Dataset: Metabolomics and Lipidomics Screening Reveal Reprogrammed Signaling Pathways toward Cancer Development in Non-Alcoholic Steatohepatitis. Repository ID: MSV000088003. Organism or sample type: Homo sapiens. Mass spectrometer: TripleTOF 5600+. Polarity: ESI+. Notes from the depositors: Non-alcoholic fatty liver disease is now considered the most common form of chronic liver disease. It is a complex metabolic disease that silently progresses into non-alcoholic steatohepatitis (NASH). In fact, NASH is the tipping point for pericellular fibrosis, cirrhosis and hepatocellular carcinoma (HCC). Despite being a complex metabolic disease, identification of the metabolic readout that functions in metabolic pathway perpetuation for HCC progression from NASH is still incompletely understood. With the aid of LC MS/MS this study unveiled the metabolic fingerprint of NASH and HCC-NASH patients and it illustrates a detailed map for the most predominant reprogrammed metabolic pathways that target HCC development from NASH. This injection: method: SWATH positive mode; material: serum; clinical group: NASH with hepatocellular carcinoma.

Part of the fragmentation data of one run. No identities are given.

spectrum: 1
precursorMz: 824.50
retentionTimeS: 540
moz: [801.393,824.489,802.394,807.462,803.397,808.472,805.418,804.399,809.479,821.510]
i: [100,92,38,30,20,14,11,6,4,4]

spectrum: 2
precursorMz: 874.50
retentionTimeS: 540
moz: [857.332,858.333,868.502,692.254,869.329,859.336,869.508,852.518,870.520,853.532]
i: [100,52,21,20,18,17,11,10,10,9]

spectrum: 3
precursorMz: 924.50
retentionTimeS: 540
moz: [698.792,699.289,912.541,699.794,913.560,901.380,914.560,917.518,909.334,902.374]
i: [100,87,59,44,42,39,33,31,27,26]

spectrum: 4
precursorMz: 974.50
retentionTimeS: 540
moz: [971.383,972.380,964.453,965.491,717.771,952.592,718.267,951.591,961.606,958.595]
i: [100,65,20,15,12,12,11,11,10,10]

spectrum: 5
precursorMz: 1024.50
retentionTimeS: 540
moz: [1018.608,1015.402,1015.011,1016.401,1019.613,1020.632,1009.330,1014.515,1015.515,1016.592]
i: [100,79,57,54,50,43,36,34,33,32]

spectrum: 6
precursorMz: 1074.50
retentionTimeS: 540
moz: [1062.626,1067.583,1053.516,1063.277,1053.265,1063.522,1063.630,1053.008,1071.425,926.342]
i: [100,74,56,52,48,42,41,40,37,36]

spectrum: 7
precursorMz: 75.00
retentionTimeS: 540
moz: [59.049,53.001,61.030,67.052,60.047,69.043,56.048,53.041,72.082,71.051]
i: [100,24,20,17,14,13,7,6,5,5]

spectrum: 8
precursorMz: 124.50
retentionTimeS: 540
moz: [118.085,59.049,58.064,73.064,70.064,72.081,65.038,116.075,108.078,122.096]
i: [100,56,55,53,25,23,23,21,21,21]

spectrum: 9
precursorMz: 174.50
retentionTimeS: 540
moz: [149.021,162.111,163.041,130.068,93.063,162.055,115.056,91.055,135.044,73.064]
i: [100,89,69,54,52,47,46,45,44,41]

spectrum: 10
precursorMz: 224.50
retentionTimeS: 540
moz: [206.085,130.066,188.072,149.025,118.066,160.077,219.061,205.160,193.087,159.079]
i: [100,69,66,64,61,49,48,44,39,38]

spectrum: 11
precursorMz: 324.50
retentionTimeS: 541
moz: [120.082,235.111,321.136,133.088,187.103,301.138,291.162,195.110,318.203,313.158]
i: [100,54,49,47,46,45,41,40,39,39]

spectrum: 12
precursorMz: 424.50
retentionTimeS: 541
moz: [404.235,133.087,412.745,421.261,221.131,89.059,177.111,413.251,415.248,414.203]
i: [100,80,63,56,54,53,42,40,38,22]

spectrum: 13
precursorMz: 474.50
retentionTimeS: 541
moz: [452.156,445.119,443.284,341.017,465.268,429.089,133.085,221.084,446.122,203.068]
i: [100,71,65,64,63,58,41,34,33,30]

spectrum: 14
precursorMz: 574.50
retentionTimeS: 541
moz: [562.345,545.319,553.834,554.333,133.085,545.822,562.846,89.059,177.112,567.329]
i: [100,93,89,77,68,51,50,39,37,36]

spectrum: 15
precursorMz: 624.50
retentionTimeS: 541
moz: [610.184,608.379,612.188,355.070,611.191,606.366,617.475,611.275,606.877,615.446]
i: [100,97,65,64,53,46,44,33,32,31]

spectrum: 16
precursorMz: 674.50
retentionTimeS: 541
moz: [177.087,654.767,324.156,654.264,611.246,655.270,120.080,497.200,178.091,382.174]
i: [100,47,43,31,30,27,26,26,18,18]

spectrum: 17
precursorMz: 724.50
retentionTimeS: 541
moz: [177.087,699.287,717.766,720.773,699.790,324.157,718.266,709.778,721.272,698.789]
i: [100,67,62,55,54,53,53,38,37,35]

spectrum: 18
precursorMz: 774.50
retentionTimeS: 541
moz: [761.396,762.398,763.407,757.363,764.409,758.367,755.719,756.224,759.370,759.220]
i: [100,37,22,18,8,7,6,5,5,4]

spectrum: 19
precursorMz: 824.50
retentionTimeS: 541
moz: [801.389,824.489,805.422,802.397,807.460,806.426,803.397,808.454,809.466,804.392]
i: [100,88,60,40,31,22,21,16,7,7]

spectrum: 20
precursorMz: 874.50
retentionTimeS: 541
moz: [857.337,858.338,868.509,859.353,869.323,692.257,870.334,853.282,869.525,872.537]
i: [100,50,26,26,26,23,11,11,10,10]

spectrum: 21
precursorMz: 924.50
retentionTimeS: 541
moz: [698.786,699.288,912.542,909.308,907.268,908.296,699.786,913.539,917.482,905.481]
i: [100,76,50,47,38,35,34,34,27,23]

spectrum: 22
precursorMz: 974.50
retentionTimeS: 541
moz: [971.379,972.384,965.469,964.442,951.484,728.757,717.769,957.582,698.787,957.256]
i: [100,73,26,19,14,12,12,9,9,9]

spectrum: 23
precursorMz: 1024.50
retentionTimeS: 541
moz: [1015.398,1018.607,1016.412,1014.517,1015.000,1009.325,1019.604,1015.511,1001.591,1009.491]
i: [100,88,70,61,60,56,47,35,28,28]

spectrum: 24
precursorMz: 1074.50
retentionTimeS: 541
moz: [1062.637,1067.585,1068.581,1063.521,926.351,1053.263,1045.421,1053.518,1063.642,1056.390]
i: [100,88,59,53,53,47,46,46,45,41]

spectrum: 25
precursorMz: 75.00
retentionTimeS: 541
moz: [59.049,69.042,56.047,58.064,60.048,61.039,53.003,53.037,70.065,67.053]
i: [100,10,10,9,8,8,8,7,7,7]

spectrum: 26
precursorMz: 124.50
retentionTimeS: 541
moz: [118.084,58.064,59.047,65.038,93.064,73.063,121.028,70.064,117.061,122.089]
i: [100,47,44,22,22,19,19,18,16,16]

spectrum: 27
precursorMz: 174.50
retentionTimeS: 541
moz: [149.023,162.114,91.055,163.036,162.055,73.065,163.116,135.044,130.067,171.150]
i: [100,81,60,58,53,48,42,41,39,34]

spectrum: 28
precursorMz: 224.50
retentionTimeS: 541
moz: [130.067,118.066,149.026,205.160,188.073,170.060,115.056,146.061,193.088,132.082]
i: [100,68,46,45,40,38,34,31,31,26]

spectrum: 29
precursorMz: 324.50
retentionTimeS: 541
moz: [120.079,301.141,317.115,177.097,133.084,89.059,197.924,306.146,304.205,315.073]
i: [100,56,53,53,44,38,38,34,33,33]

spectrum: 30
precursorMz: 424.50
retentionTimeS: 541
moz: [133.086,404.237,221.132,89.061,412.749,413.255,177.113,384.238,414.212,404.738]
i: [100,71,69,66,64,46,45,38,29,28]

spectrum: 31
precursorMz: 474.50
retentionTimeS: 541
moz: [341.019,445.120,465.267,452.164,443.289,429.087,221.085,457.269,133.087,453.160]
i: [100,92,90,78,71,65,48,45,43,41]

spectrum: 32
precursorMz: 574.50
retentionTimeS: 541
moz: [553.830,545.317,562.342,133.085,554.329,545.817,562.847,569.304,89.058,564.358]
i: [100,82,77,73,66,43,40,37,35,33]

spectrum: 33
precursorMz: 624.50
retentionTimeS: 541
moz: [610.186,608.390,355.072,611.186,612.179,617.476,606.363,604.346,609.398,619.493]
i: [100,75,71,70,51,45,39,32,30,29]

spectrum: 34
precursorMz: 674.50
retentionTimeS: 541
moz: [177.087,654.764,324.156,611.246,654.266,497.200,120.080,235.109,382.173,178.090]
i: [100,45,42,33,31,30,27,20,20,18]

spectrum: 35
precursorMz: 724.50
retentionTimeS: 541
moz: [699.285,177.086,699.787,721.269,718.267,324.156,720.770,717.765,698.786,709.777]
i: [100,72,56,52,41,40,39,35,34,26]

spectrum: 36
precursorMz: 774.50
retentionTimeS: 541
moz: [761.396,762.400,763.407,757.367,767.469,764.415,755.723,758.369,758.724,756.226]
i: [100,35,22,17,8,7,7,5,5,5]

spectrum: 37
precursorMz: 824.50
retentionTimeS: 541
moz: [805.419,801.389,824.489,806.423,807.437,802.393,808.444,803.394,804.388,809.442]
i: [100,59,45,41,29,24,12,12,4,3]

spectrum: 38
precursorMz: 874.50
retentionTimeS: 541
moz: [857.330,858.331,868.513,859.337,692.248,869.322,853.271,869.513,863.533,853.520]
i: [100,49,21,21,19,18,13,12,11,10]

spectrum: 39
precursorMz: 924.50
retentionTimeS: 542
moz: [699.293,698.793,699.794,912.544,740.289,700.292,707.297,869.329,177.087,654.265]
i: [100,84,45,21,18,17,17,16,16,15]

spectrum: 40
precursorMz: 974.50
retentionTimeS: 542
moz: [971.375,972.370,965.473,964.428,718.266,717.766,951.492,728.749,957.565,957.250]
i: [100,66,21,21,19,16,13,13,12,12]

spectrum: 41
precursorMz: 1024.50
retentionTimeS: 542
moz: [1018.599,1015.401,1016.405,1019.601,1009.331,1014.508,1014.995,1020.609,1010.330,1015.525]
i: [100,94,79,64,57,56,51,35,34,33]

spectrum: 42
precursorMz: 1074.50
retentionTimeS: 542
moz: [1062.632,1067.572,926.344,1063.640,1068.591,1053.504,1063.270,1064.007,740.279,1056.380]
i: [100,83,61,50,44,43,41,36,35,34]

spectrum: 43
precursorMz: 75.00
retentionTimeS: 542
moz: [59.050,69.045,61.031,53.002,60.048,55.053,60.080,72.081,70.064,58.064]
i: [100,19,18,14,11,10,8,8,7,4]

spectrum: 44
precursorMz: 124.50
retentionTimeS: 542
moz: [118.087,58.065,59.050,65.039,73.066,121.030,70.066,72.081,109.013,122.099]
i: [100,39,37,25,24,23,14,13,12,11]

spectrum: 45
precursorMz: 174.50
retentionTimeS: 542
moz: [149.025,135.045,162.118,117.067,163.038,73.065,67.054,81.068,157.097,150.028]
i: [100,49,35,35,31,30,30,30,27,27]

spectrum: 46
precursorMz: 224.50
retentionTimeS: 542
moz: [130.066,118.065,188.071,205.159,160.076,206.082,146.061,149.024,117.061,219.057]
i: [100,84,78,73,71,67,64,55,43,42]

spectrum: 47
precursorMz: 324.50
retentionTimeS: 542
moz: [120.080,301.134,235.118,317.118,133.083,313.147,295.222,177.091,321.130,311.121]
i: [100,94,64,63,54,52,45,45,44,43]

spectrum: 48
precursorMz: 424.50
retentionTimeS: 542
moz: [133.087,89.061,384.239,404.236,392.752,221.135,177.114,412.749,393.250,421.261]
i: [100,74,72,63,63,62,61,54,35,34]

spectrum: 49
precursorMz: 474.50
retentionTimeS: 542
moz: [445.124,452.161,465.269,341.020,443.289,429.096,133.085,203.070,430.091,342.022]
i: [100,98,91,88,77,77,44,41,34,33]

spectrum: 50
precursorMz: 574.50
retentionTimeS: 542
moz: [553.828,562.340,545.316,554.333,562.842,133.084,545.816,89.058,567.330,554.828]
i: [100,84,71,70,49,47,43,30,27,26]

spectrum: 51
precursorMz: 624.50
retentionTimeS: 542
moz: [610.185,608.384,355.069,611.187,612.184,604.365,606.856,609.397,589.336,597.855]
i: [100,57,52,49,29,29,25,24,24,23]

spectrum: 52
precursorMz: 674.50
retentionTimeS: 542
moz: [177.087,324.156,611.246,654.264,654.766,120.080,497.200,382.174,235.108,655.267]
i: [100,40,35,31,30,29,26,17,16,15]

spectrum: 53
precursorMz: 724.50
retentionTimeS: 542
moz: [699.290,177.087,699.793,324.157,698.789,720.772,717.768,654.767,709.780,654.266]
i: [100,84,66,52,41,36,34,32,30,28]

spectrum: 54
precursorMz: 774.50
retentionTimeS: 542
moz: [761.392,762.396,763.406,757.360,767.460,764.404,755.720,768.459,758.368,756.222]
i: [100,32,22,16,13,8,7,6,6,5]

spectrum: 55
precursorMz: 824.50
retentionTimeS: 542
moz: [805.418,806.422,801.388,807.433,802.390,808.440,803.385,809.440,810.459,797.994]
i: [100,40,38,28,15,10,7,3,2,1]

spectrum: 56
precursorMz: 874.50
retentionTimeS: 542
moz: [857.337,858.338,869.320,868.514,692.256,859.339,869.516,863.526,853.539,853.026]
i: [100,56,29,28,21,18,14,12,12,12]

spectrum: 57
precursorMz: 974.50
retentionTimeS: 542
moz: [971.378,972.377,717.766,698.792,718.265,699.786,699.288,728.759,740.268,952.257]
i: [100,91,45,28,22,21,20,17,17,16]

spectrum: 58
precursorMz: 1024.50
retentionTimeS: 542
moz: [1018.603,1015.389,1016.396,1020.618,1014.494,1019.595,1021.290,1015.013,1001.566,1011.282]
i: [100,64,49,47,45,37,32,32,29,28]

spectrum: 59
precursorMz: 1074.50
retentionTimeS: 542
moz: [1062.632,1067.585,1068.588,926.346,1053.270,1063.532,1063.637,1053.518,1063.276,1045.434]
i: [100,65,56,48,43,39,38,38,37,34]

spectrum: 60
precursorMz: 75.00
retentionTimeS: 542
moz: [59.049,69.044,56.050,53.002,55.052,60.050,61.028,58.067,51.021,70.064]
i: [100,16,13,11,10,9,8,7,6,6]

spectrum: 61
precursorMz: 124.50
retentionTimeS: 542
moz: [118.086,58.064,59.049,73.064,65.039,59.070,117.058,70.064,72.079,91.053]
i: [100,54,38,30,26,23,20,19,19,19]

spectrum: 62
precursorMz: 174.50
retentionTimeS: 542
moz: [162.113,149.022,163.038,135.044,84.960,73.065,91.056,135.107,120.080,163.128]
i: [100,82,72,53,50,49,48,45,44,44]

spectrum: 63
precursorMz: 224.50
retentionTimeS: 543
moz: [130.065,118.064,188.071,205.160,206.082,149.022,160.075,170.061,146.060,132.081]
i: [100,65,62,61,59,58,40,39,39,32]

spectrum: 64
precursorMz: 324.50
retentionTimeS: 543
moz: [301.144,120.081,133.088,121.080,303.114,255.165,197.927,269.184,241.132,318.199]
i: [100,91,84,46,43,43,42,41,39,37]

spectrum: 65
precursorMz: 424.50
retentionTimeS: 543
moz: [133.087,89.061,384.238,392.754,177.113,221.134,412.748,404.235,421.262,393.253]
i: [100,69,54,49,48,46,38,33,26,25]

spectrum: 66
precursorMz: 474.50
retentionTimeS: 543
moz: [341.016,445.118,452.156,429.086,465.267,443.285,342.011,457.268,221.086,147.065]
i: [100,78,67,67,59,52,51,50,42,39]

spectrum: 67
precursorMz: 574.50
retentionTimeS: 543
moz: [553.831,545.317,562.343,554.333,133.086,545.820,562.844,89.059,554.831,177.112]
i: [100,100,99,66,64,53,46,39,37,35]

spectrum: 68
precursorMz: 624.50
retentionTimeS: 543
moz: [610.184,611.190,355.071,608.387,617.473,612.183,606.368,597.857,133.084,619.494]
i: [100,67,61,56,46,39,34,31,29,27]

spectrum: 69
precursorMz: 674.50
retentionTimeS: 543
moz: [177.087,324.156,654.264,654.763,611.246,120.080,178.091,497.201,382.174,235.108]
i: [100,44,38,34,32,30,29,27,18,17]

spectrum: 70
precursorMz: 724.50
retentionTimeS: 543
moz: [699.285,177.085,324.154,699.787,698.785,717.765,654.263,720.769,709.778,718.264]
i: [100,81,49,48,39,34,33,32,30,28]

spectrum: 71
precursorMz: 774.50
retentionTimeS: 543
moz: [761.392,762.395,763.406,767.460,757.359,764.405,755.720,768.469,758.369,756.218]
i: [100,38,26,18,16,11,7,7,7,7]

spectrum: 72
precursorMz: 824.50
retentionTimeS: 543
moz: [805.420,806.423,801.389,807.430,802.391,808.437,803.394,809.442,804.390,797.737]
i: [100,41,31,24,12,8,7,3,2,1]

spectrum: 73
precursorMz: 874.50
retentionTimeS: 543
moz: [857.339,858.341,868.508,869.512,869.330,853.529,859.342,692.249,853.284,870.335]
i: [100,49,43,29,20,18,18,14,12,12]

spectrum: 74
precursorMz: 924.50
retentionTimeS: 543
moz: [698.793,699.293,699.797,909.311,709.785,177.088,912.546,740.285,707.304,905.545]
i: [100,76,36,26,19,19,18,17,16,13]

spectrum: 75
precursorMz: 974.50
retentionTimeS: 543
moz: [971.374,972.362,718.264,717.765,698.787,965.474,718.770,699.290,728.754,960.582]
i: [100,72,34,27,25,19,17,16,16,16]

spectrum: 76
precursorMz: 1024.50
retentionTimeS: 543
moz: [1015.396,1018.597,1016.391,1015.004,1019.604,1014.506,1009.326,1017.397,1011.322,1020.601]
i: [100,73,61,40,40,36,31,27,24,21]

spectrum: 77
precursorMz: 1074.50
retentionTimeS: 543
moz: [1062.631,1067.581,926.356,1053.506,1068.592,1056.380,1053.267,1053.009,869.328,1063.628]
i: [100,98,86,76,65,64,64,59,55,53]

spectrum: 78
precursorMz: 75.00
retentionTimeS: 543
moz: [59.051,61.035,69.047,58.068,53.003,60.081,70.067,72.046,60.046,53.040]
i: [100,21,18,12,11,10,9,7,7,5]

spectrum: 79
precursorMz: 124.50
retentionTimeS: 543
moz: [118.087,58.066,59.050,65.039,73.065,91.055,72.082,70.067,121.030,122.100]
i: [100,97,65,57,47,32,31,29,28,26]

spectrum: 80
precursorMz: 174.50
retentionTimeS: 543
moz: [149.023,162.114,91.053,135.044,163.039,135.105,73.064,107.080,146.061,120.078]
i: [100,85,68,66,66,52,51,51,44,43]

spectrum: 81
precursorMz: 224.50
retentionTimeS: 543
moz: [130.063,188.070,206.081,118.063,149.023,205.157,146.058,160.077,170.060,159.065]
i: [100,81,79,78,70,66,46,41,36,31]

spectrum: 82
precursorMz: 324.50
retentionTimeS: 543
moz: [120.082,313.161,301.142,133.086,297.181,197.928,317.115,309.211,303.114,309.126]
i: [100,91,83,54,53,53,48,47,43,40]

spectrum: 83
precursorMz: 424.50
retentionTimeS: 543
moz: [133.088,384.239,89.061,392.753,177.114,404.238,221.135,412.746,384.741,393.254]
i: [100,66,66,59,55,52,43,41,25,22]

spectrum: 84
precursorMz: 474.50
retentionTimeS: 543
moz: [445.118,341.017,429.084,465.270,452.155,133.085,443.282,221.084,430.088,342.022]
i: [100,93,74,74,60,50,50,33,33,33]

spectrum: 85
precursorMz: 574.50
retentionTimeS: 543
moz: [553.833,545.320,562.347,133.087,554.332,545.822,564.319,562.845,89.060,554.832]
i: [100,88,69,61,57,50,47,44,34,32]

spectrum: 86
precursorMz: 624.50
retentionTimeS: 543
moz: [606.366,610.189,608.381,355.074,611.192,612.188,597.856,133.087,617.483,606.875]
i: [100,92,70,62,54,43,41,39,37,35]

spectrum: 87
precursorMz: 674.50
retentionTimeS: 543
moz: [177.088,324.158,611.250,654.269,120.082,497.203,654.769,382.176,235.110,178.092]
i: [100,44,34,31,29,29,24,19,17,16]

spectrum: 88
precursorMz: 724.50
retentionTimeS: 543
moz: [177.088,717.769,698.790,324.159,699.290,720.774,709.781,718.271,699.794,721.275]
i: [100,60,59,59,55,54,43,42,38,38]

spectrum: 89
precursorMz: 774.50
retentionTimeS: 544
moz: [761.397,762.402,763.414,767.470,757.368,764.399,755.721,756.226,758.367,768.481]
i: [100,38,24,18,15,11,8,8,8,7]

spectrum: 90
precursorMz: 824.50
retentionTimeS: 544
moz: [805.424,806.429,801.394,824.491,807.439,802.395,808.445,803.391,804.411,809.450]
i: [100,40,28,26,23,12,8,7,2,2]

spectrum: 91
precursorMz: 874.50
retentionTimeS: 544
moz: [868.517,857.338,869.518,858.340,851.481,870.514,859.338,853.523,692.256,864.537]
i: [100,79,46,45,26,24,22,20,16,14]

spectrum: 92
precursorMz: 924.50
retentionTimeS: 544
moz: [698.789,699.287,912.543,699.792,914.546,909.569,740.280,905.554,902.047,910.238]
i: [100,71,50,39,34,32,29,26,25,25]

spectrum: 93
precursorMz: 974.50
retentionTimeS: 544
moz: [971.382,972.375,965.469,964.453,952.265,952.573,957.569,951.489,717.768,969.583]
i: [100,97,29,23,22,22,22,21,21,18]

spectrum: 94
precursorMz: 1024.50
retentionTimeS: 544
moz: [1015.409,1016.403,1018.596,1015.003,1019.600,1014.503,1009.347,1020.623,1020.964,1021.587]
i: [100,78,72,68,61,60,59,48,46,44]

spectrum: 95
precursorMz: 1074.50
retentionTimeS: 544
moz: [1062.632,1067.582,1053.274,1063.536,926.352,1063.278,1063.626,1053.518,1064.018,1071.434]
i: [100,85,64,55,55,52,50,50,42,41]

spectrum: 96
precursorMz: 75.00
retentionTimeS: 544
moz: [59.050,61.039,53.002,69.045,60.051,50.015,72.080,70.068,55.053,53.038]
i: [100,18,13,11,8,7,5,4,4,3]

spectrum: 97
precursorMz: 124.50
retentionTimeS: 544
moz: [118.085,58.065,59.049,73.064,65.039,77.039,59.071,55.053,70.066,67.055]
i: [100,68,45,30,30,21,18,17,16,15]

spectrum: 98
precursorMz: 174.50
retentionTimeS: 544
moz: [149.023,162.114,163.038,162.058,157.096,135.105,105.068,73.064,133.102,91.054]
i: [100,93,61,40,35,34,33,29,28,27]

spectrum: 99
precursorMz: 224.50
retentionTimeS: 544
moz: [130.066,149.023,118.065,206.085,205.162,188.072,146.061,219.058,193.089,160.076]
i: [100,84,71,62,54,51,39,33,31,29]

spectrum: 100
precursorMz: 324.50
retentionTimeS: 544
moz: [120.081,235.109,301.146,313.144,215.115,309.159,309.123,163.075,177.088,307.251]
i: [100,78,63,42,37,33,31,29,28,27]
